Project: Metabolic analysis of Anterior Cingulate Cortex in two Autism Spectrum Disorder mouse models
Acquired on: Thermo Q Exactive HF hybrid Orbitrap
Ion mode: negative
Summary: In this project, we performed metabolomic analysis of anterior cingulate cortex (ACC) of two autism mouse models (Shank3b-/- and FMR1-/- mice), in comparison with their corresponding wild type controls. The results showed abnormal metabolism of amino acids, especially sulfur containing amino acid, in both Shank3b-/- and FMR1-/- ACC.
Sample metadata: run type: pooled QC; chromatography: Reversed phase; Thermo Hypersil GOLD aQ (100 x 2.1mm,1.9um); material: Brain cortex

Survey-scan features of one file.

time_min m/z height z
9.82 822.6512 3.2e4 3
9.83 925.9009 9.3e4 -
9.83 854.7167 8.6e4 -
9.83 966.1998 8.5e4 -
9.83 822.8740 8.3e4 -
9.83 854.4470 6.6e4 -
9.83 822.9482 6.1e4 -
9.83 765.9847 3.8e4 -
9.83 792.9479 3.1e4 -
9.83 822.2806 2.2e4 -
9.83 888.7841 7.2e4 -
9.83 925.9857 6.9e4 -
9.83 885.1452 4.4e4 1
9.83 965.4605 4.4e4 -
9.83 822.1315 4.1e4 -
9.83 819.2420 3.9e4 -
9.83 884.8252 3.4e4 -
9.83 817.5373 2.5e4 -
9.83 822.8376 1.1e5 -
9.83 888.6224 7.2e4 -
9.83 888.7429 7.1e4 -
9.83 925.7774 6.3e4 3
9.83 926.0269 5.4e4 -
9.83 888.1444 5.0e4 -
9.83 966.3336 4.8e4 -
9.83 966.2878 4.6e4 -
9.83 856.7873 3.1e4 -
9.83 820.5055 2.9e4 -
9.83 885.1861 2.4e4 -
9.83 765.3270 2.4e4 -
9.84 966.1150 4.0e4 -
9.84 823.0600 3.9e4 -
9.84 885.3050 3.6e4 -
9.84 888.0256 3.4e4 -
9.84 891.1422 3.3e4 -
9.84 819.2055 2.8e4 -
9.84 854.6002 6.4e4 -
9.84 766.1244 4.8e4 -
9.84 793.5937 3.8e4 -
9.84 612.6512 3.4e4 -
9.84 821.2811 3.2e4 -
9.84 790.0568 3.2e4 -
9.84 766.0178 2.9e4 -
9.84 925.1072 2.8e4 -
9.85 966.0707 4.2e4 -
9.85 612.7764 3.1e4 -
9.85 888.6659 6.9e4 -
9.85 793.4494 5.4e4 -
9.85 925.7335 5.1e4 -
9.85 854.9050 5.1e4 1
9.85 889.0253 4.0e4 -
9.85 822.2423 2.8e4 -
9.85 819.3922 2.7e4 -
9.85 919.9815 2.7e4 -
9.85 961.9088 2.5e4 -
9.85 853.6003 2.2e4 -
9.86 612.9018 3.0e4 -
9.86 1003.4514 2.7e4 3
9.86 925.6084 2.7e4 -
9.86 820.2809 2.3e4 -
9.86 885.5857 6.6e4 -
9.86 682.2609 6.3e4 1
9.86 854.6780 6.3e4 -
9.86 962.1624 4.0e4 -
9.86 853.9821 3.0e4 -
9.86 883.2208 2.3e4 -
9.86 850.7912 2.1e4 -
9.87 850.7552 3.2e4 2
9.87 790.9506 2.3e4 -
9.87 793.4140 6.5e4 -
9.87 925.9445 4.8e4 -
9.87 856.8298 3.4e4 -
9.87 819.7276 2.8e4 -
9.87 823.0979 2.6e4 -
9.87 819.2843 2.5e4 -
9.87 925.1932 2.5e4 -
9.87 888.2230 2.2e4 -
9.87 981.2494 2.1e4 -
9.87 793.5229 4.6e4 -
9.87 793.3050 2.4e4 -
9.87 819.6890 2.4e4 -
9.88 966.0270 4.0e4 -
9.88 740.5198 3.2e4 -
9.88 962.5488 4.3e4 -
9.88 888.9841 3.8e4 -
9.88 855.4054 3.7e4 -
9.88 922.7778 3.7e4 -
9.88 962.4177 3.2e4 -
9.88 888.5833 2.6e4 -
9.89 853.9458 3.7e4 -
9.89 854.0239 2.5e4 -
9.89 966.2003 4.8e4 -
9.89 954.4530 2.5e4 2
9.89 925.9021 4.6e4 -
9.89 924.9847 2.3e4 -
9.91 857.7922 2.5e4 -
9.93 822.9119 2.3e4 -
9.93 851.6802 2.2e4 -
9.94 885.3857 2.4e4 -
10.06 976.4510 2.7e4 3
10.07 851.5251 2.2e4 -
10.20 853.0865 3.7e4 3
10.21 854.0901 2.5e4 -
10.22 570.1698 2.6e4 2
10.42 887.9130 2.4e4 -
10.46 819.0911 6.4e4 3
10.49 549.1055 3.5e4 1
10.51 947.1745 2.3e4 -
10.55 530.2193 2.3e4 -
10.57 642.3089 2.9e4 1
10.66 961.9969 2.9e4 2
10.66 937.6930 2.2e4 2
10.67 937.9434 3.1e4 -
10.71 646.3150 2.6e4 1
10.73 865.0756 2.1e4 2
11.01 988.4886 2.1e4 3
11.06 769.3773 3.6e4 2
11.06 769.2103 3.6e4 2
11.06 985.0145 2.2e4 2
11.06 924.0568 2.2e4 -
11.06 923.4556 6.1e4 -
11.06 923.2546 4.5e4 1
11.07 984.5152 2.6e4 -
11.07 923.6557 5.1e4 -
11.07 934.7073 2.3e4 -
11.08 769.5445 3.0e4 -
11.08 923.8559 3.8e4 -
11.09 969.8705 2.5e4 -
11.09 990.1602 2.2e4 -
11.10 935.0399 2.2e4 -
11.10 934.8197 2.6e4 -
11.13 884.7757 2.1e4 1
11.14 989.8667 2.8e4 -
11.14 882.6730 2.3e4 -
11.14 990.8654 2.9e4 -
11.14 991.2182 2.2e4 -
11.14 933.6501 2.1e4 -
11.16 619.2627 4.3e4 1
11.16 991.1584 2.2e4 -
11.17 934.8739 2.3e4 -
11.18 964.4716 2.2e4 2
11.20 886.6664 2.3e4 -
11.20 988.8674 2.2e4 -
11.20 990.0429 2.5e4 -
11.20 988.9849 2.3e4 -
11.20 838.4879 2.2e4 -
11.21 885.5633 2.1e4 -
11.21 588.2599 2.8e4 -
11.21 992.1575 2.2e4 1
11.21 564.2598 2.1e4 1
11.22 933.9855 2.6e4 -
11.22 615.3090 5.9e4 1
11.23 992.3323 2.3e4 -
11.23 991.1605 2.2e4 -
11.24 936.9262 2.2e4 1
11.24 933.7630 2.2e4 -
11.25 992.2746 3.3e4 -
11.25 991.0428 2.6e4 -
11.25 886.6164 2.2e4 -
11.26 986.6370 2.2e4 -
11.27 991.1004 2.3e4 1
11.27 988.9261 2.4e4 -
11.28 989.6895 2.2e4 -
11.33 934.7622 2.1e4 -
11.33 933.9309 2.6e4 -
11.33 934.8193 2.1e4 1
11.33 988.6908 2.3e4 1
11.34 991.2779 2.3e4 -
11.36 630.3089 5.7e4 1
11.36 986.4599 2.1e4 -
11.38 679.3724 1.2e5 1
11.41 989.8109 2.3e4 -
11.41 989.9831 2.6e4 -
11.42 641.5160 3.9e4 -
11.42 801.8962 3.2e4 2
11.42 641.7165 2.2e4 -
11.43 893.4771 2.2e4 2
11.43 641.3158 4.0e4 -
11.43 641.1150 2.3e4 -
11.49 990.1584 2.4e4 -
11.50 705.3000 7.1e4 1
11.55 794.7618 2.1e4 -
11.56 993.7016 3.0e4 2
11.56 993.4526 2.3e4 2
11.60 991.0400 2.2e4 -
11.64 935.1455 4.0e4 -
11.65 801.5517 3.3e4 -
11.65 934.8125 3.5e4 2
11.65 801.4085 3.1e4 -
11.66 934.9789 4.5e4 2
11.66 801.2654 3.2e4 -
11.68 990.3924 3.2e4 -
11.68 990.1924 3.0e4 -
11.68 928.1798 2.7e4 -
11.68 928.1167 2.3e4 -
11.69 928.0534 2.6e4 -
11.69 989.9896 4.2e4 -
11.69 928.2417 2.6e4 -
11.69 990.0556 3.7e4 -
11.69 990.1229 3.5e4 -
11.70 990.3260 3.2e4 -
11.70 989.9245 3.2e4 3
11.70 989.8599 2.3e4 -
11.73 902.5802 2.2e4 -
11.73 902.8305 2.4e4 -
11.74 902.7050 2.2e4 -
11.74 741.1488 6.2e4 1
11.75 902.9563 2.6e4 -
11.76 593.1320 1.8e5 1
11.79 791.3372 7.4e4 1
11.81 802.7411 3.2e4 -
11.83 802.0727 3.7e4 3
11.87 599.3140 4.7e4 -
11.90 548.2648 3.9e4 1
11.92 524.2451 3.7e4 1
11.93 951.8337 2.6e4 -
11.93 951.9581 2.2e4 -
12.01 601.3297 5.7e4 1
12.04 877.3743 7.0e4 1
12.06 886.3477 2.2e4 1
12.07 613.1195 7.7e4 -
12.07 611.0146 2.8e5 1
12.07 771.3412 1.4e5 1
12.07 598.1071 1.4e5 -
12.07 502.1061 9.4e4 1
12.07 612.1924 8.9e4 -
12.07 610.0184 7.5e4 -
12.07 655.2033 5.1e4 -
12.07 631.2006 4.0e4 -
12.07 588.1245 3.4e4 1
12.07 583.0235 3.3e4 1
12.07 956.2888 2.7e4 1
12.07 990.9242 2.1e4 -
12.07 574.2809 2.1e4 1
12.08 779.3275 2.4e5 1
12.08 599.1038 2.2e5 1
12.08 554.0996 1.9e5 -
12.08 510.0924 1.6e5 -
12.08 562.1271 1.6e5 1
12.08 587.1929 1.2e5 1
12.08 586.1957 1.2e5 -
12.08 543.1851 1.0e5 1
12.08 542.1882 9.1e4 -
12.08 569.1121 8.8e4 1
12.08 613.1897 7.8e4 1
12.08 656.2000 6.7e4 -
12.08 778.3307 6.0e4 -
12.08 625.1006 5.7e4 1
12.08 585.1990 5.6e4 -
12.08 501.1081 5.6e4 -
12.08 501.1719 5.4e4 1
12.08 612.1229 5.4e4 -
12.08 657.1978 5.3e4 1
12.08 597.1101 5.0e4 -
12.08 624.1037 4.8e4 -
12.08 553.1026 4.3e4 -
12.08 513.1930 4.3e4 1
12.08 568.1153 4.1e4 -
12.08 678.0686 3.6e4 -
12.08 500.1796 2.8e4 -
12.08 583.1113 2.8e4 -
12.08 699.2106 2.7e4 -
12.08 587.1270 2.6e4 -
12.08 601.2092 2.4e4 1
12.08 584.1105 2.4e4 -
12.09 611.1958 5.8e4 -
12.09 572.2649 5.3e4 1
12.09 630.2033 4.4e4 -
12.09 655.0216 3.9e4 1
12.09 541.1918 3.7e4 -
12.09 679.0674 3.7e4 1
12.09 509.0942 3.5e4 -
12.09 512.1965 3.3e4 -
12.09 700.2074 3.1e4 1
12.09 670.2162 3.1e4 -
12.09 614.1220 3.0e4 1
12.09 609.0202 2.8e4 -
12.09 629.2065 2.5e4 -
12.09 644.1312 2.5e4 1
12.09 600.2117 2.5e4 -
12.09 993.2702 2.2e4 -
12.09 671.2143 2.2e4 1
12.09 561.1293 2.3e4 -
12.14 543.2987 3.2e4 1
12.17 510.2295 2.8e4 -
12.18 755.1786 3.5e4 2
12.18 755.0117 2.6e4 3
12.19 906.4162 2.2e4 -
12.20 935.1530 3.5e4 1
12.21 818.0092 2.1e4 2
12.21 935.2985 3.1e4 -
12.21 935.4388 2.9e4 -
12.21 818.2592 2.5e4 -
12.21 818.1343 3.7e4 -
12.23 932.2361 5.0e4 -
12.23 963.4113 6.1e4 -
12.25 601.3297 6.6e4 -
12.25 776.3613 3.2e4 3
12.25 964.4148 3.0e4 1
12.25 776.8623 2.7e4 -
12.25 776.5280 4.0e4 2
12.26 880.3685 2.6e4 2
12.29 602.3338 2.2e4 -
12.30 995.8604 2.9e4 -
12.31 846.8756 3.2e4 -
12.31 798.3210 2.5e4 -
12.31 989.5121 2.1e4 -
12.31 887.3530 2.9e4 -
12.31 764.6667 2.3e4 -
12.31 939.0339 6.2e4 -
12.31 923.3868 5.3e4 2
12.31 932.6522 4.4e4 -
12.31 997.7408 2.9e4 -
12.32 842.1837 4.1e4 -
12.32 883.4055 3.7e4 -
12.32 932.8775 3.3e4 -
12.32 994.5665 3.2e4 -
12.32 806.4535 2.3e4 -
12.32 883.7222 2.3e4 -
12.32 997.5048 2.2e4 -
12.32 991.6262 3.9e4 -
12.32 842.2316 3.5e4 -
12.32 844.8300 3.4e4 -
12.32 802.0784 3.3e4 -
12.32 889.5584 3.1e4 -
12.32 939.6993 2.3e4 -
12.33 987.9228 6.1e4 -
12.33 939.9765 4.2e4 -
12.33 933.6502 4.2e4 -
12.33 985.6308 2.8e4 -
12.33 987.0460 2.6e4 -
12.33 936.4250 5.7e4 -
12.33 940.8082 5.7e4 -
12.33 924.3933 4.7e4 -
12.33 843.0820 4.5e4 -
12.33 889.5063 7.6e4 -
12.33 991.5106 7.2e4 -
12.33 939.9192 6.4e4 -
12.33 932.2074 5.7e4 -
12.33 884.2996 5.1e4 -
12.33 993.8583 4.3e4 -
12.33 941.5848 4.0e4 -
12.34 994.5067 1.0e5 -
12.34 991.3904 4.6e4 -
12.34 889.2394 4.4e4 -
12.34 994.0939 1.2e5 -
12.34 889.0322 9.0e4 -
12.34 886.8235 6.3e4 -
12.35 938.8654 9.9e4 -
12.35 886.2451 7.4e4 -
12.35 890.6069 6.7e4 -
12.35 802.0322 5.5e4 -
12.35 844.9790 5.1e4 -
12.35 845.1291 4.9e4 -
12.35 884.6133 1.4e5 -
12.35 999.9694 1.2e5 -
12.35 801.4588 1.1e5 -
12.35 996.2665 1.0e5 -
12.35 985.4497 8.4e4 -
12.36 842.1330 1.7e5 -
12.36 995.6217 1.4e5 -
12.36 939.2542 1.1e5 -
12.36 940.3652 9.6e4 -
12.36 883.1944 6.2e4 -
12.36 940.2534 2.0e5 -
12.36 887.8736 1.5e5 -
12.36 846.8256 1.3e5 -
12.36 847.1768 1.2e5 -
12.37 996.3839 2.6e5 -
12.37 994.5650 2.2e5 1
12.37 994.3315 2.0e5 -
12.37 933.5947 1.8e5 -
12.37 931.3185 1.7e5 -
12.37 842.0311 1.5e5 -
12.37 944.4726 1.4e5 -
12.37 995.7383 1.3e5 -
12.37 845.2808 1.2e5 -
12.37 803.6471 1.2e5 -
12.37 885.1916 1.0e5 -
12.37 891.5022 2.6e5 -
12.37 762.0327 2.3e5 -
12.37 844.5292 2.0e5 -
12.37 891.8180 1.9e5 -
12.37 987.8052 1.6e5 -
12.37 944.4139 1.5e5 -
12.37 883.5629 1.4e5 -
12.37 894.6013 1.2e5 -
12.37 886.1421 1.2e5 -
12.37 936.3170 1.1e5 -
12.37 800.8875 1.0e5 -
12.38 887.6629 2.7e5 -
12.38 990.7458 2.3e5 -
12.38 991.3319 2.2e5 -
12.38 767.4820 2.1e5 -
12.38 935.7590 2.0e5 -
12.38 800.5092 1.8e5 -
12.38 889.6634 1.7e5 -
12.38 843.1290 1.5e5 -
12.38 993.9185 1.4e5 -
12.38 985.9261 1.3e5 -
